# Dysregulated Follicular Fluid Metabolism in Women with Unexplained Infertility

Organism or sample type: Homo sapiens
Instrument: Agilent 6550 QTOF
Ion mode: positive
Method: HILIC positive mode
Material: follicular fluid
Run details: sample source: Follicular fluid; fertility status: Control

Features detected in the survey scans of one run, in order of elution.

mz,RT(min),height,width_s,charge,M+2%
363.751,5.84,3.1e3,49,-,-
328.231,5.90,3.8e3,46,-,-
392.279,5.90,2.8e3,25,-,-
214.135,5.90,2.5e3,25,-,-
172.106,5.90,2.4e3,28,-,-
132.101,5.96,4.7e3,32,-,-
188.137,5.96,3.9e3,221,-,-
216.132,5.96,3.8e3,124,-,-
391.277,5.96,3.5e3,32,-,-
447.222,5.96,3.1e3,49,-,-
325.176,5.96,2.6e3,28,-,-
794.598,5.96,2.5e3,21,-,-
757.614,5.96,2.3e3,17,-,-
482.824,6.02,6.2e3,21,1,-
449.241,6.02,3.0e3,36,-,-
836.606,6.02,2.5e3,21,-,-
814.623,6.02,2.2e3,25,-,-
904.971,6.08,7.2e3,28,2,-
128.069,6.08,4.0e3,25,-,-
370.066,6.08,2.7e3,25,-,-
197.054,6.13,4.7e3,17,-,-
201.100,6.13,4.5e3,21,-,-
309.067,6.13,4.4e3,35,-,-
223.079,6.13,3.2e3,17,-,-
174.077,6.13,3.0e3,17,-,-
453.240,6.13,2.9e3,28,-,-
153.064,6.13,2.8e3,25,-,-
348.071,6.13,2.8e3,17,-,-
221.098,6.19,7.3e3,31,-,-
267.057,6.19,3.7e3,28,-,-
305.063,6.19,3.5e3,24,-,-
481.164,6.25,6.5e3,24,-,-
724.391,6.25,5.1e3,46,-,-
915.962,6.25,4.3e3,21,-,-
335.175,6.31,7.1e3,737,-,-
291.134,6.31,6.9e3,101,-,-
261.125,6.31,6.1e3,35,-,-
284.206,6.31,5.8e3,97,-,-
231.143,6.31,5.6e3,484,-,-
346.175,6.31,5.3e3,766,-,-
177.072,6.31,4.7e3,42,-,-
480.278,6.36,7.3e3,21,-,-
254.195,6.36,7.2e3,38,-,-
549.298,6.36,7.0e3,17,-,-
533.304,6.36,6.6e3,18,-,-
381.214,6.36,6.3e3,25,-,-
474.234,6.36,6.3e3,24,-,-
256.210,6.36,6.2e3,14,-,-
490.229,6.36,6.2e3,25,-,-
299.216,6.36,6.1e3,17,-,-
449.248,6.36,6.1e3,13,-,-
491.296,6.36,6.0e3,13,-,-
551.316,6.36,5.8e3,28,-,-
295.164,6.36,5.7e3,751,-,-
325.230,6.36,5.6e3,66,-,-
446.240,6.36,5.6e3,14,-,-
310.182,6.36,5.6e3,79,-,-
561.302,6.36,5.3e3,14,-,-
202.116,6.36,5.1e3,348,-,-
579.315,6.36,5.1e3,28,-,-
318.145,6.36,5.0e3,764,-,-
234.077,6.36,5.0e3,82,-,-
431.190,6.36,5.0e3,716,-,-
156.148,6.36,4.9e3,14,-,-
327.247,6.36,4.8e3,100,-,-
157.096,6.36,4.7e3,261,-,-
353.226,6.36,4.4e3,136,-,-
778.510,6.36,4.4e3,14,-,-
520.285,6.36,4.3e3,14,-,-
334.140,6.36,4.1e3,698,-,-
181.143,6.36,3.9e3,49,-,-
280.173,6.36,3.9e3,58,-,-
100.111,6.36,3.8e3,283,-,-
348.191,6.36,3.7e3,767,-,-
238.109,6.36,3.5e3,112,-,-
488.249,6.36,3.3e3,14,-,-
517.202,6.36,3.2e3,49,-,-
530.271,6.36,3.0e3,14,-,-
594.324,6.42,7.3e3,28,-,-
624.334,6.42,7.2e3,18,-,-
493.275,6.42,6.9e3,25,-,-
255.138,6.42,6.5e3,627,-,-
410.241,6.42,6.3e3,25,-,-
357.167,6.42,6.0e3,21,-,-
459.180,6.42,5.8e3,25,-,-
503.186,6.42,5.0e3,52,-,-
400.141,6.42,5.0e3,24,-,-
550.348,6.42,4.7e3,52,-,-
578.326,6.42,4.6e3,21,-,-
317.192,6.42,4.5e3,29,-,-
679.374,6.42,4.1e3,15,-,-
481.278,6.42,4.1e3,14,-,-
254.146,6.42,4.0e3,22,-,-
313.142,6.42,4.0e3,645,-,-
284.167,6.42,3.9e3,683,-,-
305.121,6.42,3.6e3,28,-,-
429.119,6.42,2.8e3,60,-,-
294.188,6.42,2.6e3,55,-,-
495.291,6.47,6.3e3,41,-,-
582.324,6.47,5.9e3,45,-,-
325.188,6.47,5.8e3,26,-,-
311.194,6.47,5.4e3,664,-,-
154.132,6.47,4.4e3,32,-,-
836.606,6.47,4.2e3,87,-,-
801.675,6.47,3.9e3,165,-,-
578.384,6.47,3.7e3,74,-,-
789.610,6.47,3.4e3,106,-,-
353.713,6.47,2.8e3,15,-,-
509.304,6.54,7.3e3,40,1,-
596.338,6.54,4.8e3,37,-,-
477.189,6.54,4.6e3,37,-,-
681.363,6.54,4.5e3,50,-,-
253.162,6.54,4.0e3,208,-,-
653.362,6.54,3.9e3,30,-,-
799.661,6.54,3.8e3,149,-,-
485.285,6.54,3.4e3,220,-,-
389.231,6.54,3.3e3,19,-,-
835.596,6.54,3.2e3,103,-,-
302.184,6.54,3.2e3,101,-,-
794.597,6.54,3.1e3,65,-,-
367.237,6.54,3.0e3,29,-,-
768.581,6.54,2.7e3,41,-,-
515.316,6.60,5.4e3,68,-,-
543.345,6.60,4.4e3,111,-,-
169.095,6.60,3.9e3,201,-,-
296.127,6.60,3.5e3,19,-,-
568.343,6.60,3.1e3,38,-,-
361.715,6.60,3.0e3,15,-,-
625.363,6.60,3.0e3,30,-,-
420.249,6.60,2.5e3,31,-,-
566.324,6.66,4.8e3,34,-,-
312.199,6.66,4.0e3,126,-,-
299.178,6.66,3.8e3,27,-,-
195.121,6.66,3.7e3,439,-,-
554.325,6.66,3.5e3,53,-,-
375.227,6.66,3.3e3,23,-,-
355.714,6.66,3.1e3,15,-,-
313.189,6.66,3.1e3,23,-,-
347.715,6.66,2.6e3,23,-,-
362.220,6.66,2.5e3,26,-,-
573.319,6.72,7.1e3,118,1,-
483.288,6.72,4.4e3,41,-,-
439.266,6.72,3.6e3,30,-,-
413.250,6.72,2.9e3,27,-,-
348.709,6.72,2.8e3,23,-,-
665.455,6.72,2.7e3,150,-,-
288.199,6.79,4.7e3,15,-,-
390.231,6.79,2.5e3,19,-,-
220.152,6.85,4.2e3,599,-,-
304.297,6.85,2.6e3,205,-,-
115.051,6.85,2.5e3,23,-,-
447.222,6.85,2.5e3,27,-,-
580.336,6.85,2.4e3,26,-,-
376.251,6.92,6.5e3,60,-,-
128.070,6.92,4.6e3,87,-,-
432.274,6.92,3.5e3,621,-,-
405.745,6.92,3.1e3,23,-,-
602.351,6.92,2.8e3,80,-,-
463.101,6.92,2.6e3,34,-,-
278.121,6.98,6.9e3,22,-,-
184.106,6.98,6.9e3,334,-,-
218.219,6.98,5.9e3,57,-,-
360.095,6.98,4.7e3,147,-,-
431.153,6.98,4.0e3,133,-,-
481.249,6.98,2.8e3,69,-,-
734.562,6.98,2.8e3,38,-,-
393.282,6.98,2.8e3,26,-,-
512.297,6.98,2.6e3,15,-,-
447.266,6.98,2.6e3,23,-,-
532.402,6.98,2.4e3,45,-,-
310.126,7.04,4.7e3,23,-,-
328.137,7.04,4.0e3,50,-,-
469.131,7.04,3.8e3,158,-,-
257.158,7.04,3.5e3,395,-,-
305.114,7.04,2.9e3,484,-,-
388.247,7.04,2.8e3,119,-,-
206.137,7.10,2.7e3,30,-,-
166.094,7.10,2.3e3,217,-,-
375.231,7.17,4.5e3,19,-,-
365.218,7.17,3.5e3,608,-,-
216.131,7.17,3.4e3,241,-,-
345.220,7.17,3.1e3,23,-,-
261.124,7.17,2.9e3,367,-,-
269.158,7.17,2.6e3,468,-,-
412.255,7.17,2.4e3,22,-,-
166.053,7.22,5.6e3,18,-,-
436.225,7.22,2.6e3,18,-,-
361.216,7.29,3.4e3,20,-,-
229.163,7.29,2.5e3,352,-,-
154.132,7.29,2.4e3,77,-,-
343.293,7.29,2.2e3,81,-,-
246.153,7.35,2.6e3,23,-,-
483.262,7.35,2.3e3,27,-,-
291.134,7.41,6.3e3,34,-,-
325.181,7.41,2.6e3,64,-,-
549.296,7.41,2.2e3,124,-,-
344.312,7.41,2.0e3,30,-,-
383.200,7.48,6.5e3,23,-,-
323.173,7.48,4.1e3,78,-,-
173.090,7.48,3.3e3,27,-,-
